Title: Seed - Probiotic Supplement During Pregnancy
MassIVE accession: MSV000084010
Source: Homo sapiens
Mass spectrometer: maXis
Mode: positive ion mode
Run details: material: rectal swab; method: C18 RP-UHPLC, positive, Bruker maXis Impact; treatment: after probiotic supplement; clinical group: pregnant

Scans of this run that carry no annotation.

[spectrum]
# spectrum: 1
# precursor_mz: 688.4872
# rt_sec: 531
447.2927, 10000
117.0916, 9746
389.2542, 7959
505.3340, 7666
563.3788, 7539
175.1330, 6987
679.4628, 5186
233.1756, 5063
621.4164, 4841
371.2427, 3596
313.2011, 3574
331.2094, 3323
680.4596, 2534
390.2575, 2493

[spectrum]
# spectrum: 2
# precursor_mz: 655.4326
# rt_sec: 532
655.4332, 10000
337.1049, 583
338.1115, 473
632.4291, 443
633.4375, 334
632.9269, 289
653.4518, 241
653.4207, 187
652.4235, 165
603.4058, 162
633.9348, 117
87.0471, 110
301.2103, 94

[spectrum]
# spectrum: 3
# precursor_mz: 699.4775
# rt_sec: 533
699.4775, 10000
698.4691, 253
698.9718, 158

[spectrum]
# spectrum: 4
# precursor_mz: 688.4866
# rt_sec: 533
389.2519, 10000
447.2935, 9331
117.0919, 7686
563.3747, 7378
505.3379, 7041
175.1335, 7021
621.4208, 6758
679.4609, 3989
331.2109, 3955
313.1995, 3752
233.1752, 3586
448.2998, 3049
186.1254, 2615
506.3394, 2510

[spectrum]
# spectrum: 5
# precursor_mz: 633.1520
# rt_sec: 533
633.1505, 10000
357.0706, 304
356.0726, 159
355.0689, 140
209.0299, 115
224.0635, 102
223.0620, 98
287.0141, 96
373.1025, 95
301.0598, 90
283.0482, 89
286.0118, 87
268.9934, 85
333.2007, 83

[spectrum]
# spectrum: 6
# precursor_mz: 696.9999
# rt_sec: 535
331.2060, 10000
695.4599, 6169
401.2307, 5673

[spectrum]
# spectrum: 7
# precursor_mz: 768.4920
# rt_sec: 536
768.4944, 10000
337.1023, 503
455.3564, 305
765.9805, 283
766.5155, 273
184.0738, 265

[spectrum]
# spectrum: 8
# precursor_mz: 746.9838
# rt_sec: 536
746.9814, 10000
184.0755, 1513
337.1057, 633
698.4783, 323

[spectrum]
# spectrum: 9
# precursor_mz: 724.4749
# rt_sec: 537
724.4686, 10000
621.3383, 498
722.9678, 367
721.5172, 345
599.4247, 318
593.3331, 291
698.4561, 256
133.0861, 245
722.5103, 239
722.4591, 215

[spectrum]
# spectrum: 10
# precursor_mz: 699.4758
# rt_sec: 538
699.4753, 10000
697.4641, 137
115.0775, 63

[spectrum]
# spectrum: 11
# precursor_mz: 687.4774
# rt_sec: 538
684.4531, 10000
115.0763, 8291
684.9584, 6411
387.2373, 3391
445.2805, 3044
685.4587, 2463
503.3221, 2058
389.2527, 2006
447.2946, 1719
311.1843, 1671
369.2296, 1449
561.3578, 1372
255.1578, 1361
185.1179, 1255

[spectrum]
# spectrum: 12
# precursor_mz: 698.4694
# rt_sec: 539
698.4699, 10000
284.8162, 77
695.3942, 69
696.4825, 69
175.1359, 67

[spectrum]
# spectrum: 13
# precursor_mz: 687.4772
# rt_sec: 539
684.4536, 10000
684.9561, 8335
685.4595, 3762
115.0767, 1953
685.9583, 1146
387.2370, 1087
445.2749, 974
661.4509, 892
311.1838, 742
503.3245, 631
173.1173, 600
561.3722, 521
117.0912, 509
619.4074, 498

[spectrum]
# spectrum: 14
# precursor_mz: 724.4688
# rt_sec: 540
724.4666, 10000
621.3283, 601
721.4767, 482
593.3324, 414
594.3326, 290
622.3130, 225
722.4713, 190
265.2546, 187
720.9693, 185
721.9692, 185

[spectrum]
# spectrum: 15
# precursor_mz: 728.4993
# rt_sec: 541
728.4987, 10000
724.9681, 1083
725.4692, 777
725.9719, 298
726.4745, 112
724.4694, 93
679.4516, 61
337.1063, 55

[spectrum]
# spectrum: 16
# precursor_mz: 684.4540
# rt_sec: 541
684.4536, 10000
680.9449, 1469
681.4434, 1323
681.9467, 575
661.9535, 484
115.0755, 474
661.4498, 469
662.4644, 224
445.2747, 213
682.4446, 165
117.0900, 130
338.1106, 129
337.1094, 118
295.0098, 113

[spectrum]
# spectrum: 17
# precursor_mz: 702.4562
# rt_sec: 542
702.4539, 10000
699.4771, 5654
699.9778, 3804
698.9719, 2284
700.4860, 1576
365.1350, 422
175.1359, 336
651.3265, 306
108.0880, 301
337.1079, 260
137.1080, 237
233.1778, 235
117.0925, 215

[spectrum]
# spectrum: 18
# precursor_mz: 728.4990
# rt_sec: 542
728.4987, 10000
724.9715, 215
725.4670, 75
725.9740, 53

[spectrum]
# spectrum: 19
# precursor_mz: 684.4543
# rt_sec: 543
684.4536, 10000
680.9447, 1272
681.4440, 1143
661.9442, 396
681.9469, 370
661.4551, 342
662.4547, 260
337.1040, 189
682.9531, 140
295.0110, 115
682.4515, 107
680.8632, 104
680.4373, 91
602.7137, 71

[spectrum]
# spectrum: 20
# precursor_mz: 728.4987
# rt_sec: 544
728.4987, 10000
724.9649, 56

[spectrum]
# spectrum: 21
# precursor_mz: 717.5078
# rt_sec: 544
447.2941, 10000
389.2509, 9473
505.3342, 8945
117.0919, 8213
563.3785, 7197
621.4208, 6099
331.2105, 5498
175.1348, 5493
679.4606, 4771
233.1755, 4097
157.1048, 3372
313.1996, 3274
371.2436, 2800
390.2558, 2581

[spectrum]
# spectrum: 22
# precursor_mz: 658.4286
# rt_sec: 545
658.4272, 10000
655.4308, 556
655.9374, 352

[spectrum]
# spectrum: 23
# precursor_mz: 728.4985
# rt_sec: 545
728.4982, 10000
337.1060, 191

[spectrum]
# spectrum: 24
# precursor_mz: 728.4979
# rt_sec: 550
728.4962, 10000
726.9829, 328
726.4857, 257
337.1031, 137
725.4026, 57
726.8176, 52

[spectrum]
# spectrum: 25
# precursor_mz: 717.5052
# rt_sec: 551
713.9774, 10000
115.0758, 7725
714.4780, 5464
445.2787, 3350
387.2351, 2971
503.3182, 2710
447.2910, 2034
714.9828, 1837
505.3386, 1803
311.1818, 1646
561.3638, 1589
175.1339, 1466
677.4404, 1427
389.2516, 1338

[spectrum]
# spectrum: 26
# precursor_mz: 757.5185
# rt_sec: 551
757.5211, 10000
184.0744, 299
753.9870, 206
755.5057, 202
754.4920, 191
365.1355, 171
728.4990, 141
284.8220, 111
727.4795, 109

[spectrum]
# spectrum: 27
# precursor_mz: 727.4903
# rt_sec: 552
727.4905, 10000
724.4542, 203
724.4054, 161
337.1070, 133
338.1063, 113
725.5458, 104

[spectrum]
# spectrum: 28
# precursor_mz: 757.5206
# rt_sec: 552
757.5208, 10000
365.1368, 144
755.5273, 129
753.9888, 79
184.0761, 70
754.9800, 61
755.7500, 56
754.4971, 56

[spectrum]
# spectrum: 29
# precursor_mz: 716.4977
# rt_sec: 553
713.4745, 10000
713.9773, 8159
714.4790, 3672
714.9786, 1499
690.4805, 561
690.9767, 313
115.0743, 291
691.4770, 245
387.2328, 186
445.2789, 185
713.8912, 182
389.2521, 159
713.3959, 155
81.0331, 128

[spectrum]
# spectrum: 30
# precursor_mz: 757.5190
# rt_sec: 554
757.5190, 10000
184.0724, 96

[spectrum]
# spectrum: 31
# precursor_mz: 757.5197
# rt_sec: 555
757.5193, 10000
756.5085, 200
757.0106, 193

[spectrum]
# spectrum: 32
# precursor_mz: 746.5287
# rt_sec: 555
447.2925, 10000
117.0915, 9121
389.2535, 8550
505.3354, 8232
563.3776, 6909
175.1343, 6528
621.4193, 6499
679.4599, 5132
233.1761, 4392
737.5084, 3699
331.2105, 3577
157.1037, 3442
186.1250, 3088
157.1226, 2905

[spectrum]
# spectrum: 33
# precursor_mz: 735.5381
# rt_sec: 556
117.0915, 10000
175.1342, 7925
108.0867, 6348
87.0446, 5513
157.1228, 4473
233.1756, 4062
115.0768, 3394
137.1074, 2791
99.0806, 2227
291.2155, 1637
234.1770, 1252
166.1281, 1067
425.3136, 1053
309.2302, 1034

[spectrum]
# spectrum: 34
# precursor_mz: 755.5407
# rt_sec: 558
447.2954, 10000
505.3319, 7686
679.4601, 7485
389.2483, 6772
117.0911, 6655
175.1325, 5483
157.1030, 5342
621.4127, 5029
563.3719, 4771
186.1207, 4744
752.4706, 4314
735.4850, 4058
753.4950, 3999
184.0757, 3972

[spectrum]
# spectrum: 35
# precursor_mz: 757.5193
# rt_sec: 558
757.5191, 10000
756.5114, 1123
757.0134, 914

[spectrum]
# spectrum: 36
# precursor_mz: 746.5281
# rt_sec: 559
447.2953, 10000
389.2520, 8735
505.3348, 8667
117.0917, 8516
563.3776, 6846
175.1341, 6108
621.4199, 5889
679.4611, 5552
737.5043, 3999
331.2096, 3984
115.0760, 3738
233.1766, 3252
313.1997, 3083
157.1039, 2881

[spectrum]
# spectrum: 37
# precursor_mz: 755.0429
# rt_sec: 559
563.3759, 10000
389.2579, 9674
447.2956, 9167
233.1772, 8731
157.1032, 8549
505.3423, 7936
157.1215, 6192
117.0906, 5833
752.9855, 5615
621.4138, 5579
503.3164, 5036
244.1661, 4854
750.3013, 4564
331.2116, 4456

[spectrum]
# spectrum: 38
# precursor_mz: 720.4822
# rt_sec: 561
720.4828, 10000
717.5428, 733
717.4373, 696
718.5654, 643
717.9407, 591
718.4589, 459

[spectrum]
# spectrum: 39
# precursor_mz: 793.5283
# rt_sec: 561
793.5290, 10000
757.5193, 3298
758.0216, 2964
758.5206, 1993
756.5063, 869
337.1047, 627
789.5397, 555
284.8185, 519
774.4830, 504
719.4945, 462
190.9041, 411

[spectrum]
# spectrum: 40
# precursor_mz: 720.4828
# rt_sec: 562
720.4777, 10000
117.0912, 1019
87.0459, 692
717.5364, 520
108.0845, 515
718.4297, 515
717.4324, 478
157.1252, 467

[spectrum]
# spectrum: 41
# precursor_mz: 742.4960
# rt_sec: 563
742.4960, 10000
445.2801, 481
719.9879, 448
719.4899, 414
115.0756, 404
389.2499, 395
387.2372, 363
447.2906, 345
117.0922, 291
503.3200, 273
679.4615, 225
505.3305, 212
563.3760, 201
720.5000, 201

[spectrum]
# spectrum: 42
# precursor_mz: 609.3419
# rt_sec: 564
609.3410, 10000
607.3229, 5059
284.8151, 1027

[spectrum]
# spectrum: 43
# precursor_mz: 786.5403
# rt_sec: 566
786.5406, 10000
184.0739, 146

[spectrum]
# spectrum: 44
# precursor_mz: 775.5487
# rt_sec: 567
447.2936, 10000
505.3349, 7705
117.0918, 7549
389.2526, 7534
621.4189, 6841
563.3781, 6519
175.1341, 6436
157.1247, 4104
233.1747, 4077
313.1991, 3799
679.4597, 3406
737.4993, 3184
186.1242, 3152
331.2099, 3093

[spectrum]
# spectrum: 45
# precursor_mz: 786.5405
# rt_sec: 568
786.5404, 10000
184.0753, 71

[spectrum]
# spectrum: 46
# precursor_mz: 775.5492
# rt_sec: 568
447.2941, 10000
117.0916, 7881
505.3370, 7378
389.2521, 7300
563.3784, 6299
679.4619, 5562
175.1342, 5405
621.4186, 5298
737.5043, 3765
186.1242, 2979
233.1757, 2979
331.2134, 2803
157.1046, 2451
313.2007, 2435

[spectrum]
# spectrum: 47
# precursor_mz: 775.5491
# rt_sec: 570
447.2936, 10000
389.2525, 9614
117.0916, 9097
505.3359, 8760
563.3755, 7573
621.4204, 6592
175.1338, 6230
679.4612, 5029
737.5026, 4814
115.0756, 3928
157.1219, 3550
186.1241, 3496
157.1039, 3267
233.1767, 3198

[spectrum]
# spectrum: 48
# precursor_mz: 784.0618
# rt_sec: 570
505.3404, 10000
447.2943, 6396
184.0734, 6348
389.2582, 5713
117.0934, 4717
175.1342, 4619
186.1233, 4485
233.1769, 4319
621.4140, 4236
737.5018, 4104
679.4513, 3174
680.4660, 3040
563.3795, 2491
780.5593, 2393

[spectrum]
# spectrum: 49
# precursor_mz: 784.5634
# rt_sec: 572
389.2570, 10000
184.0739, 9933
563.3798, 8219
505.3367, 7988
117.0930, 7119
621.4168, 6796
737.5004, 6772
447.2944, 6365
679.4650, 5881
738.5022, 4395
337.1061, 4052
331.2137, 3708
157.1042, 3638
445.2771, 3456

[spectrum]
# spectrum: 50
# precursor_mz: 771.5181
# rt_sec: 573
771.5156, 10000
447.2931, 4087
115.0764, 4014
505.3348, 3711
117.0920, 3604
389.2523, 3223
679.4608, 2817
563.3787, 2742
621.4229, 2717
445.2789, 2114
737.5012, 1971
175.1343, 1956
387.2364, 1851
503.3190, 1512

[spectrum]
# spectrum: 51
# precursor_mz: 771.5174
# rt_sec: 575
771.5150, 10000
505.3348, 899
115.0757, 857
389.2511, 844
447.2948, 824
117.0919, 755
679.4633, 699
445.2790, 689
621.4217, 539
563.3754, 536
737.5075, 498
387.2382, 489
175.1336, 465
561.3653, 376

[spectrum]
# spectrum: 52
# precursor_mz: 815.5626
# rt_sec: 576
815.5624, 10000
787.0359, 169
786.5383, 130
184.8932, 87
785.5293, 83
365.1333, 80
786.0480, 79
233.1769, 70

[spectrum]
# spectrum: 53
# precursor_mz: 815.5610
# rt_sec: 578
815.5618, 10000
679.4555, 55

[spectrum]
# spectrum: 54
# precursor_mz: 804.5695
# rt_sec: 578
447.2962, 10000
505.3354, 7188
117.0913, 6255
175.1343, 4729
563.3781, 4658
737.5023, 4397
621.4155, 4331
679.4628, 4297
389.2498, 3940
233.1749, 3511
795.5385, 2988
157.1032, 2607
313.2010, 2294
99.0814, 2217

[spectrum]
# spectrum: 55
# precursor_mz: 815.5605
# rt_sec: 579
815.5607, 10000
814.5541, 550
815.0536, 536
815.8802, 58
815.6885, 51

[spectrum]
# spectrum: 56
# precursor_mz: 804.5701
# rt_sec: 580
447.2946, 10000
389.2513, 9448
505.3351, 8838
621.4194, 8184
117.0919, 7656
679.4623, 7319
563.3785, 6753
175.1337, 5127
737.5038, 4766
233.1749, 4692
157.1036, 4429
795.5488, 4148
186.1239, 3450
331.2109, 3201

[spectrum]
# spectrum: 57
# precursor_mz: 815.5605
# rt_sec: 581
815.5613, 10000
814.5541, 928
815.0551, 801

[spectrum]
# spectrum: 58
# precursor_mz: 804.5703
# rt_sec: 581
447.2937, 10000
505.3347, 9307
389.2530, 7900
117.0913, 7798
175.1340, 6802
563.3777, 6616
621.4191, 6021
679.4613, 5825
737.5037, 5591
233.1754, 4304
186.1247, 3784
795.5473, 3430
157.1043, 3149
331.2100, 2666

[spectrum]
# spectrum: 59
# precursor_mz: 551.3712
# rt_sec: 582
551.3690, 10000
247.0470, 368
249.0637, 336
203.0945, 319
307.1086, 311
174.0719, 282
184.8864, 258
337.1045, 223
175.0745, 217
232.1204, 192
189.0048, 180
447.2915, 180
309.0977, 166
494.0089, 164

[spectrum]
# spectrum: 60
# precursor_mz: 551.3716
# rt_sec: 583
551.3707, 10000
298.3488, 540
249.0646, 316
174.0673, 278
247.0467, 275
365.1505, 266
191.0208, 262
175.0724, 249
447.3069, 239
249.0408, 230
539.2680, 230
389.2531, 196
505.3319, 196
423.1930, 194

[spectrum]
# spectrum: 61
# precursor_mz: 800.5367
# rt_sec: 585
800.5371, 10000
447.2953, 5347
505.3352, 4448
117.0918, 4368
389.2528, 4082
621.4194, 4033
679.4581, 3484
737.5036, 3240
563.3776, 3159
175.1340, 2920
115.0761, 2191
795.5420, 1975
331.2101, 1780
503.3189, 1688

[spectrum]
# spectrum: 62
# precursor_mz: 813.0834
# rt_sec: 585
621.4183, 10000
186.1267, 8700
737.4985, 8386
679.4625, 7840
389.2485, 7663
447.2904, 7001
795.5512, 6571
505.3329, 6540
175.1320, 5878
563.3818, 5822
337.1086, 5534
117.0903, 5417
115.0773, 4150
564.3757, 4034

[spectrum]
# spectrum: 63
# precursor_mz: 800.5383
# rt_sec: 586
800.5378, 10000
447.2943, 2715
117.0916, 2654
505.3349, 2491
389.2513, 2184
115.0758, 2003
679.4625, 1963
621.4218, 1826
563.3772, 1798
175.1337, 1720
795.5443, 1392
737.5032, 1389
445.2785, 1078
387.2353, 966

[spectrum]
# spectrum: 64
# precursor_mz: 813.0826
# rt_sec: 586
175.1342, 10000
621.4169, 9582
447.2962, 9114
117.0919, 8813
157.1033, 7926
793.5220, 7713
563.3707, 7333
389.2456, 7078
505.3401, 6442
679.4551, 5978
313.1981, 5594
737.5064, 5468
337.1038, 5385
186.1238, 5339

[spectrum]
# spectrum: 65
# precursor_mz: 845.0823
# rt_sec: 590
845.0847, 10000
843.5709, 855
816.0480, 137
815.5587, 106
337.1041, 87
284.8145, 83
186.1274, 71

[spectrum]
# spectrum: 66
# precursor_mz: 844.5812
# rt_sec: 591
844.5815, 10000
337.1024, 86
175.1333, 51

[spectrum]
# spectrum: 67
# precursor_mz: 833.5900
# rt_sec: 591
117.0913, 10000
447.2922, 9849
389.2501, 7891
505.3364, 7700
563.3767, 6787
737.5040, 6421
679.4589, 6392
621.4205, 6162
233.1763, 5693
795.5447, 5386
175.1324, 5112
186.1245, 5059
157.1048, 4409
506.3387, 4216

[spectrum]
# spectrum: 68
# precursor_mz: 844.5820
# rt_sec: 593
844.5820, 10000
337.1055, 68

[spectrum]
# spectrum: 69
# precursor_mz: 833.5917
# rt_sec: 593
447.2939, 10000
117.0918, 8921
505.3367, 8418
389.2524, 7588
563.3779, 7500
621.4188, 6938
679.4622, 6855
737.5018, 5278
175.1337, 4775
233.1764, 4336
157.1230, 4331
115.0758, 4189
186.1249, 4080
795.5428, 4028

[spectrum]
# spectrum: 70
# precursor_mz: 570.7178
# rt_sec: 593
570.7162, 10000
174.0725, 247
203.0941, 193
232.1140, 163
249.0564, 150
563.3788, 147
347.1382, 146
307.1053, 138
389.2544, 134
305.0929, 122
447.2942, 111
253.0587, 108
207.0200, 100
284.8177, 100

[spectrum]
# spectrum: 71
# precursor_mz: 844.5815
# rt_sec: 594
844.5820, 10000
843.5753, 1140
844.0760, 999
844.9158, 56

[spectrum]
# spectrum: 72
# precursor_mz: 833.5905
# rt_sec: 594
447.2942, 10000
389.2515, 8354
505.3350, 8105
563.3787, 7412
679.4622, 7310
621.4202, 6782
117.0919, 6772
175.1337, 6465
737.5048, 5127
795.5467, 4282
186.1245, 4167
233.1761, 3850
115.0762, 3716
157.1229, 3203

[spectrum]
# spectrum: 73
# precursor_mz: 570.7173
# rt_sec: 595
570.7177, 10000
249.0626, 187
232.1191, 176
365.1473, 136
174.0721, 123
447.2979, 121
261.1323, 114
307.1024, 107
115.9647, 102
505.3383, 89
203.0933, 79
389.2493, 76
155.0742, 76
481.2301, 69

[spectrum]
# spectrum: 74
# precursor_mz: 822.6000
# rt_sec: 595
117.0914, 10000
175.1333, 7446
108.0865, 7363
157.1235, 4834
115.0763, 4688
233.1763, 4629
137.1072, 3318
99.0808, 2759
87.0444, 2595
166.1279, 1750
309.2273, 1152
159.1371, 955
367.2704, 889
176.1369, 819

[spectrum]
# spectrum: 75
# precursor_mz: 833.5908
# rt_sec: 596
447.2946, 10000
117.0917, 8970
505.3360, 8765
621.4194, 8638
563.3778, 8281
389.2531, 8027
679.4597, 6821
175.1338, 6143
737.5031, 5483
115.0762, 4607
795.5461, 4402
233.1753, 3850
186.1243, 3757
157.1039, 3372

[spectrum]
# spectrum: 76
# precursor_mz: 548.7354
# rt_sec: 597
117.0922, 10000
87.0452, 5850
157.1227, 3201
115.0748, 2568
546.4900, 2095
545.3766, 1996
175.1343, 1917
101.0639, 1838
108.0845, 1680
493.9975, 1581
233.1777, 1561

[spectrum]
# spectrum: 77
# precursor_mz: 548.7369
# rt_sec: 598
117.0911, 10000
108.0857, 3547
87.0446, 3430
175.1338, 3416
99.0791, 2617
157.1218, 2050
493.9985, 1715
118.0972, 1454
546.4866, 1351
79.0645, 1323
101.0993, 1309
117.9594, 1221
80.9476, 1207
176.1357, 1177

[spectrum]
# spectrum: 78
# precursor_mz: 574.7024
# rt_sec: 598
571.3853, 10000
571.7199, 5562
572.0574, 1951
571.0499, 1738
249.0616, 1317
174.0728, 947
247.0513, 847
191.0218, 811
365.1453, 661
203.0916, 598
189.0051, 556
572.3973, 540
564.3755, 480
251.0558, 451

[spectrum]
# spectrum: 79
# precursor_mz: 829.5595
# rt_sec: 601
829.5577, 10000
389.2540, 2003
447.2952, 1729
117.0919, 1709
621.4201, 1603
563.3782, 1570
679.4631, 1553
505.3345, 1444
737.5057, 1147
175.1334, 1124
795.5459, 980
233.1754, 879
622.4212, 723
738.5084, 699

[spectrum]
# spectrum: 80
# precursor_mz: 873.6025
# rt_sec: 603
873.6035, 10000
845.0891, 186
190.9007, 157
845.5886, 126
337.1046, 100
872.0878, 100
191.9026, 91
175.1399, 84
365.1326, 77

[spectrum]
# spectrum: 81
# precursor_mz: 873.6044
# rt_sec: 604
873.6031, 10000
871.5872, 116
505.3303, 95
872.1006, 78
389.2533, 75
621.4205, 69
186.1235, 61
190.9022, 56

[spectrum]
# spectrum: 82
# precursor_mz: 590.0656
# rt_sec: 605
590.0647, 10000
174.0717, 304
249.0603, 164
305.0878, 143
175.0704, 134
117.9619, 126

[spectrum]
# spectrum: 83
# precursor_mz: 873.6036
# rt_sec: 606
873.6021, 10000
871.5905, 90
505.3345, 69

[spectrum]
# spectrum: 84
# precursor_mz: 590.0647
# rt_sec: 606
590.0646, 10000
365.1425, 174
174.0719, 167
155.0779, 141
447.2911, 115
249.0449, 109
203.0951, 97
156.0769, 90
332.2226, 90
405.1790, 89
539.2817, 89
368.1413, 87
117.9605, 86
481.2371, 84

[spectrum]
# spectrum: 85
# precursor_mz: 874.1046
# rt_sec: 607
874.1047, 10000
872.5924, 1372

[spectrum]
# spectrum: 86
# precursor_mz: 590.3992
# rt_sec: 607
590.3988, 10000
174.0735, 213
447.2949, 200
249.0606, 196
204.0920, 105
115.9655, 100
563.3774, 90
203.0955, 85
207.0195, 78
423.1924, 74
177.1282, 70
117.9613, 69
211.0304, 68
233.1068, 68

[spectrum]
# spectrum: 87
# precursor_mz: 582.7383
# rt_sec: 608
389.2520, 10000
447.2896, 8672
409.2681, 8223
438.2873, 7500
467.3102, 7095
117.0915, 6392
313.2001, 4924
496.3322, 4490
331.2108, 4272
380.2469, 3977
175.1338, 3892
438.7911, 3811
371.2394, 3608
445.2758, 3411

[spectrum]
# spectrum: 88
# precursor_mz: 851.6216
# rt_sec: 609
117.0918, 10000
175.1333, 8232
115.0758, 5518
108.0863, 4900
157.1228, 3713
233.1759, 3604
87.0450, 3340
137.1073, 2800
99.0810, 2766
166.1292, 2046
291.2161, 1357
367.2700, 1172
425.3116, 1069
309.2256, 831

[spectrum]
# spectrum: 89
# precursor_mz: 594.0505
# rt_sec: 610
590.7330, 10000
591.0674, 5381
590.4010, 2656
591.4015, 1896
142.9409, 517
249.0641, 495
174.0730, 456
365.1406, 419
591.7379, 413
563.3765, 322
203.0936, 290
305.0915, 280
307.1047, 278
247.0508, 255

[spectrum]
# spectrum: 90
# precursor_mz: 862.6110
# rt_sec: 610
505.3350, 10000
447.2948, 9551
117.0916, 9526
389.2526, 8491
621.4197, 8403
679.4591, 8091
563.3772, 7930
175.1338, 6362
737.5040, 6172
795.5440, 6128
859.0794, 4917
186.1245, 4548
853.5902, 4153
157.1043, 4138

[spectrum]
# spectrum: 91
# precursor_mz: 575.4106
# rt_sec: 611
117.0919, 10000
108.0866, 9116
389.2535, 8589
447.2923, 8540
505.3338, 6948
157.1227, 5767
87.0445, 5728
175.1347, 5557
233.1774, 5283
166.1285, 5127
563.3729, 4961
99.0805, 4128
115.0755, 3577
81.0325, 3040
